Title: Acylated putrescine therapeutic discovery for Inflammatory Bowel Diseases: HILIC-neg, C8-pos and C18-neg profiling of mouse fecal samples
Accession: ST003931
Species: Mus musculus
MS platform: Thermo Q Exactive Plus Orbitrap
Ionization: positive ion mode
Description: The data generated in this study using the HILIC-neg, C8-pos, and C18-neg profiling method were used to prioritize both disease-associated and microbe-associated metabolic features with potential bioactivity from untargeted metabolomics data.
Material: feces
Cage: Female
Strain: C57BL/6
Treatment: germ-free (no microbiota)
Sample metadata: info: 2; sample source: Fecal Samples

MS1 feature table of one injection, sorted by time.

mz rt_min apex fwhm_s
248.245 5.34 5.0e5 3
474.344 5.34 3.8e5 3
447.269 5.34 3.4e5 3
752.619 5.34 3.3e5 3
504.029 5.34 3.0e5 3
484.274 5.34 3.0e5 5
768.538 5.34 2.8e5 3
572.413 5.34 2.3e5 5
742.564 5.34 2.3e5 3
823.535 5.34 2.2e5 5
566.348 5.34 1.3e6 5
506.332 5.34 9.9e5 3
640.442 5.34 9.3e5 3
702.499 5.34 7.2e5 6
423.288 5.34 7.1e5 3
383.295 5.34 6.5e5 3
479.319 5.34 5.6e5 4
467.279 5.34 5.1e5 4
388.342 5.34 4.3e5 3
418.333 5.34 3.2e5 3
289.293 5.34 2.7e5 3
303.289 5.34 2.4e5 3
347.314 5.34 2.4e5 2
724.512 5.35 6.5e5 5
413.343 5.35 5.3e5 4
489.020 5.35 4.6e5 3
315.309 5.35 3.5e5 3
592.364 5.35 2.9e5 3
487.299 5.35 2.4e5 2
717.459 5.35 2.4e5 3
505.335 5.35 3.2e5 2
553.379 5.36 5.2e5 3
511.287 5.36 3.8e5 4
558.071 5.36 2.6e5 4
474.679 5.36 2.5e5 4
548.038 5.36 2.5e5 4
314.305 5.36 1.3e6 4
680.486 5.36 9.8e5 9
399.327 5.36 9.2e5 7
427.389 5.36 4.5e5 3
614.448 5.36 3.3e5 4
567.389 5.36 2.3e5 4
270.279 5.37 4.0e5 6
655.489 5.37 3.9e5 3
659.477 5.37 3.4e5 4
504.364 5.37 2.4e5 4
372.310 5.37 2.3e5 7
351.229 5.37 8.5e5 3
680.988 5.37 8.0e5 5
432.384 5.37 5.8e5 4
486.295 5.37 4.3e5 4
649.472 5.37 4.3e5 5
543.062 5.37 2.7e5 4
547.703 5.37 2.7e5 2
557.737 5.37 2.5e5 3
367.188 5.37 2.2e5 5
1029.794 5.37 2.2e5 2
621.416 5.38 8.8e5 4
508.377 5.38 6.0e5 4
658.473 5.38 6.0e5 7
349.211 5.38 6.0e5 4
1019.749 5.38 2.9e5 3
404.281 5.38 7.0e5 3
419.293 5.38 5.1e5 4
305.247 5.38 4.2e5 4
614.399 5.38 3.8e5 3
299.277 5.39 1.1e6 4
739.533 5.39 2.7e5 8
562.378 5.39 2.4e5 5
319.194 5.39 1.1e6 5
366.185 5.39 7.7e5 5
337.167 5.39 4.9e5 5
392.281 5.39 4.5e5 2
568.054 5.39 4.3e5 4
471.256 5.39 4.0e5 5
263.237 5.39 3.3e5 5
783.563 5.39 2.6e5 4
917.622 5.39 2.3e5 3
943.715 5.40 8.3e5 2
636.461 5.40 3.9e5 7
622.420 5.40 3.9e5 3
365.200 5.40 2.9e5 6
543.396 5.40 2.2e5 6
923.638 5.41 2.3e5 5
605.452 5.41 7.8e5 4
627.434 5.41 4.1e5 6
740.038 5.41 3.1e5 4
761.549 5.41 3.1e5 5
639.389 5.41 2.3e5 4
387.182 5.41 7.3e5 7
421.306 5.41 3.3e5 6
326.305 5.41 2.9e5 3
689.403 5.41 2.3e5 6
247.133 5.42 3.7e5 5
537.699 5.43 3.7e5 6
393.199 5.43 5.0e5 7
428.316 5.44 7.8e5 4
336.326 5.44 3.7e5 9
450.298 5.44 2.7e5 2
308.295 5.44 2.4e5 4
